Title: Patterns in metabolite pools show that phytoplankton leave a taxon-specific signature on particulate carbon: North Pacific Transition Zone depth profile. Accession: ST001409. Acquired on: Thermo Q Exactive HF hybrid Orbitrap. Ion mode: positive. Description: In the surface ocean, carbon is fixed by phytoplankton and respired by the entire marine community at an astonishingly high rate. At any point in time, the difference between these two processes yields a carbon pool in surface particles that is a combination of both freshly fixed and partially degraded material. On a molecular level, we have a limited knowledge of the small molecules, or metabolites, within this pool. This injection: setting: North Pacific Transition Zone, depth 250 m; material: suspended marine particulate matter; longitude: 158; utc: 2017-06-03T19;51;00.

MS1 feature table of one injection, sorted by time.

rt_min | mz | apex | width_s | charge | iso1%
10.30 | 270.148 | 3.2e4 | 14 | - | -
10.30 | 231.123 | 2.7e4 | 10 | - | -
10.30 | 95.086 | 2.7e4 | 9 | - | -
10.30 | 211.097 | 2.6e4 | 9 | - | -
10.31 | 757.016 | 2.9e4 | 26 | - | -
10.33 | 227.526 | 3.8e4 | 11 | - | -
10.34 | 174.113 | 1.1e5 | 12 | - | -
10.34 | 195.077 | 4.3e4 | 7 | - | -
10.34 | 189.123 | 4.1e4 | 7 | - | -
10.34 | 102.034 | 3.6e4 | 27 | - | -
10.34 | 172.097 | 3.5e4 | 9 | - | -
10.34 | 229.122 | 3.2e4 | 6 | - | -
10.34 | 153.139 | 3.1e4 | 8 | - | -
10.34 | 211.867 | 2.9e4 | 11 | - | -
10.34 | 288.290 | 2.8e4 | 15 | - | -
10.34 | 216.085 | 2.6e4 | 8 | - | -
10.36 | 188.128 | 4.9e4 | 17 | - | -
10.36 | 175.087 | 3.7e4 | 11 | - | -
10.37 | 136.076 | 2.7e4 | 31 | - | -
10.39 | 599.021 | 3.7e4 | 6 | - | -
10.39 | 223.192 | 3.2e4 | 23 | - | -
10.39 | 524.561 | 2.7e4 | 6 | - | -
10.39 | 155.118 | 2.7e4 | 20 | - | -
10.40 | 311.068 | 3.2e4 | 6 | - | -
10.40 | 184.097 | 3.1e4 | 11 | - | -
10.42 | 716.025 | 6.8e4 | 43 | - | -
10.42 | 447.691 | 5.5e4 | 24 | - | -
10.42 | 228.207 | 3.2e4 | 14 | - | -
10.42 | 180.102 | 2.7e4 | 11 | - | -
10.42 | 792.571 | 2.6e4 | 5 | - | -
10.43 | 130.123 | 9.4e4 | 34 | - | -
10.43 | 227.522 | 4.0e4 | 13 | - | -
10.45 | 720.020 | 6.8e4 | 55 | - | -
10.45 | 150.091 | 3.8e4 | 23 | - | -
10.45 | 120.091 | 3.1e4 | 5 | - | -
10.45 | 76.076 | 2.9e4 | 19 | - | -
10.47 | 661.061 | 3.4e4 | 6 | - | -
10.48 | 134.081 | 8.5e4 | 8 | - | -
10.48 | 115.557 | 4.3e4 | 11 | - | -
10.48 | 145.061 | 3.0e4 | 5 | - | -
10.48 | 186.113 | 2.5e4 | 16 | - | -
10.50 | 221.129 | 4.0e4 | 20 | - | -
10.50 | 196.067 | 3.6e4 | 41 | - | -
10.50 | 91.095 | 3.1e4 | 18 | - | -
10.51 | 213.094 | 1.4e5 | 6 | - | -
10.51 | 163.075 | 3.9e4 | 33 | - | -
10.53 | 190.097 | 3.1e4 | 11 | - | -
10.53 | 231.123 | 2.8e4 | 7 | - | -
10.53 | 207.073 | 2.8e4 | 6 | - | -
10.54 | 827.061 | 3.2e4 | 12 | - | -
10.54 | 166.053 | 2.5e4 | 6 | - | -
10.56 | 160.097 | 3.9e4 | 11 | - | -
10.56 | 757.093 | 3.2e4 | 24 | - | -
10.56 | 279.159 | 2.7e4 | 6 | - | -
10.57 | 228.069 | 4.2e4 | 18 | - | -
10.57 | 216.085 | 2.8e4 | 8 | - | -
10.59 | 94.546 | 8.0e4 | 21 | - | -
10.59 | 260.987 | 2.5e4 | 12 | - | -
10.62 | 447.551 | 4.7e4 | 12 | - | -
10.62 | 95.086 | 2.9e4 | 6 | - | -
10.62 | 170.118 | 2.7e4 | 14 | - | -
10.63 | 144.113 | 8.0e4 | 12 | - | -
10.63 | 722.016 | 4.1e4 | 55 | - | -
10.63 | 172.108 | 3.4e4 | 22 | - | -
10.63 | 869.581 | 2.8e4 | 8 | - | -
10.63 | 291.038 | 2.5e4 | 11 | - | -
10.65 | 718.022 | 8.3e4 | 51 | - | -
10.65 | 105.091 | 5.9e4 | 49 | - | -
10.65 | 601.070 | 5.3e4 | 31 | - | -
10.65 | 227.526 | 4.8e4 | 36 | - | -
10.65 | 238.984 | 3.5e4 | 24 | - | -
10.65 | 164.118 | 3.1e4 | 25 | - | -
10.66 | 129.139 | 5.2e4 | 16 | - | -
10.66 | 793.572 | 5.2e4 | 10 | - | -
10.68 | 609.556 | 3.3e4 | 10 | - | -
10.70 | 192.123 | 1.4e5 | 10 | - | -
10.70 | 722.052 | 7.9e4 | 40 | - | -
10.70 | 169.072 | 4.5e4 | 12 | - | -
10.70 | 145.076 | 2.7e4 | 7 | - | -
10.70 | 686.565 | 2.7e4 | 7 | - | -
10.70 | 251.991 | 2.6e4 | 6 | - | -
10.70 | 158.027 | 2.5e4 | 5 | - | -
10.71 | 94.546 | 1.0e5 | 11 | - | -
10.71 | 162.043 | 4.3e4 | 12 | - | -
10.71 | 195.088 | 2.6e4 | 9 | - | -
10.73 | 795.568 | 4.4e4 | 24 | 1 | 56
10.73 | 613.052 | 4.0e4 | 25 | - | -
10.73 | 107.061 | 2.6e4 | 7 | - | -
10.74 | 418.054 | 5.1e4 | 18 | - | -
10.74 | 396.046 | 4.2e4 | 31 | - | -
10.74 | 232.119 | 2.9e4 | 6 | - | -
10.74 | 663.058 | 2.5e4 | 7 | - | -
10.76 | 449.049 | 1.5e5 | 35 | - | -
10.76 | 173.092 | 4.1e4 | 10 | - | -
10.76 | 339.548 | 3.5e4 | 11 | - | -
10.76 | 288.290 | 2.9e4 | 18 | - | -
10.77 | 605.562 | 9.9e4 | 28 | - | -
10.77 | 419.052 | 6.7e4 | 19 | - | -
10.77 | 687.563 | 4.4e4 | 23 | - | -
10.77 | 346.038 | 4.2e4 | 13 | - | -
10.77 | 812.139 | 3.9e4 | 12 | - | -
10.77 | 216.085 | 2.9e4 | 9 | - | -
10.77 | 757.093 | 2.6e4 | 8 | - | -
10.79 | 452.045 | 9.9e4 | 39 | - | -
10.79 | 174.113 | 4.6e4 | 11 | - | -
10.79 | 115.059 | 3.7e4 | 25 | - | -
10.80 | 232.044 | 9.9e4 | 44 | - | -
10.80 | 606.560 | 9.9e4 | 30 | - | -
10.80 | 309.551 | 7.8e4 | 19 | - | -
10.80 | 476.549 | 4.4e4 | 19 | - | -
10.80 | 138.091 | 2.6e4 | 12 | - | -
10.82 | 314.544 | 1.3e5 | 32 | - | -
10.82 | 577.563 | 1.0e5 | 22 | - | -
10.82 | 709.572 | 6.8e4 | 33 | - | -
10.82 | 469.560 | 6.7e4 | 21 | - | -
10.82 | 654.072 | 6.2e4 | 20 | - | -
10.82 | 612.053 | 4.6e4 | 28 | - | -
10.82 | 559.050 | 4.6e4 | 30 | - | -
10.82 | 194.070 | 3.5e4 | 34 | - | -
10.82 | 126.078 | 2.9e4 | 14 | - | -
10.83 | 498.058 | 1.2e5 | 14 | - | -
10.83 | 581.557 | 1.1e5 | 14 | - | -
10.83 | 185.140 | 4.1e4 | 23 | - | -
10.85 | 664.058 | 1.3e5 | 32 | - | -
10.85 | 524.559 | 8.9e4 | 28 | - | -
10.85 | 230.047 | 8.7e4 | 45 | - | -
10.85 | 725.049 | 7.4e4 | 28 | - | -
10.85 | 445.554 | 6.0e4 | 23 | - | -
10.85 | 108.058 | 5.5e4 | 7 | - | -
10.85 | 286.045 | 5.1e4 | 34 | - | -
10.85 | 529.551 | 4.1e4 | 9 | - | -
10.85 | 187.127 | 2.7e4 | 7 | - | -
10.87 | 556.554 | 9.2e4 | 25 | - | -
10.87 | 607.560 | 9.2e4 | 25 | - | -
10.87 | 73.035 | 7.4e4 | 27 | - | -
10.87 | 528.554 | 5.1e4 | 34 | - | -
10.87 | 84.058 | 5.0e4 | 8 | - | -
10.87 | 291.038 | 4.3e4 | 18 | - | -
10.87 | 213.981 | 2.8e4 | 10 | - | -
10.88 | 474.552 | 1.5e5 | 22 | - | -
10.88 | 390.054 | 1.3e5 | 19 | - | -
10.88 | 420.051 | 5.9e4 | 19 | - | -
10.88 | 820.072 | 5.7e4 | 18 | - | -
10.88 | 415.558 | 5.5e4 | 20 | - | -
10.88 | 338.549 | 4.2e4 | 22 | - | -
10.88 | 766.072 | 3.8e4 | 7 | - | -
10.90 | 94.546 | 1.3e5 | 8 | - | -
10.90 | 122.071 | 1.2e5 | 7 | - | -
10.90 | 183.160 | 1.1e5 | 5 | - | -
10.90 | 601.018 | 7.0e4 | 18 | - | -
10.90 | 254.197 | 6.6e4 | 4 | - | -
10.90 | 737.571 | 6.2e4 | 11 | - | -
10.90 | 90.061 | 5.7e4 | 25 | - | -
10.90 | 124.112 | 4.1e4 | 7 | - | -
10.90 | 609.557 | 4.1e4 | 18 | - | -
10.90 | 768.068 | 4.1e4 | 12 | - | -
10.90 | 180.038 | 3.8e4 | 37 | - | -
10.90 | 417.054 | 3.3e4 | 9 | - | -
10.90 | 168.113 | 3.0e4 | 14 | - | -
10.91 | 470.558 | 1.5e5 | 28 | - | -
10.91 | 579.560 | 1.5e5 | 22 | - | -
10.91 | 611.054 | 1.4e5 | 31 | - | -
10.91 | 134.118 | 1.4e5 | 5 | - | -
10.91 | 817.077 | 1.3e5 | 35 | - | -
10.91 | 138.103 | 1.3e5 | 4 | - | -
10.91 | 739.568 | 1.2e5 | 22 | - | -
10.91 | 525.559 | 1.2e5 | 22 | - | -
10.91 | 397.044 | 1.2e5 | 36 | - | -
10.91 | 740.567 | 1.2e5 | 16 | - | -
10.91 | 158.129 | 8.8e4 | 4 | - | -
10.91 | 230.150 | 8.7e4 | 4 | - | -
10.91 | 710.570 | 8.6e4 | 36 | - | -
10.91 | 127.123 | 7.2e4 | 4 | - | -
10.91 | 86.097 | 7.0e4 | 5 | - | -
10.91 | 576.564 | 5.7e4 | 20 | - | -
10.91 | 343.042 | 5.7e4 | 18 | - | -
10.91 | 815.079 | 5.6e4 | 33 | - | -
10.91 | 557.552 | 4.7e4 | 21 | - | -
10.91 | 767.067 | 4.5e4 | 19 | - | -
10.91 | 157.097 | 4.4e4 | 7 | - | -
10.91 | 444.556 | 3.9e4 | 15 | - | -
10.91 | 603.565 | 3.7e4 | 11 | - | -
10.91 | 164.118 | 3.2e4 | 4 | - | -
10.91 | 507.046 | 3.1e4 | 25 | - | -
10.93 | 578.562 | 1.5e5 | 28 | - | -
10.93 | 117.103 | 1.2e5 | 5 | - | -
10.93 | 114.103 | 1.1e5 | 4 | - | -
10.93 | 871.577 | 1.1e5 | 16 | - | -
10.93 | 135.092 | 1.1e5 | 4 | - | -
10.93 | 120.102 | 1.0e5 | 5 | - | -
10.93 | 170.140 | 9.1e4 | 4 | - | -
10.93 | 100.087 | 7.8e4 | 7 | - | -
10.93 | 170.129 | 7.7e4 | 4 | - | -
10.93 | 868.081 | 6.9e4 | 20 | - | -
10.93 | 82.066 | 6.9e4 | 4 | - | -
10.93 | 666.055 | 6.0e4 | 23 | - | -
10.93 | 171.124 | 5.9e4 | 4 | - | -
10.93 | 582.557 | 5.6e4 | 10 | - | -
10.93 | 758.029 | 5.6e4 | 14 | - | -
10.93 | 154.097 | 5.4e4 | 7 | - | -
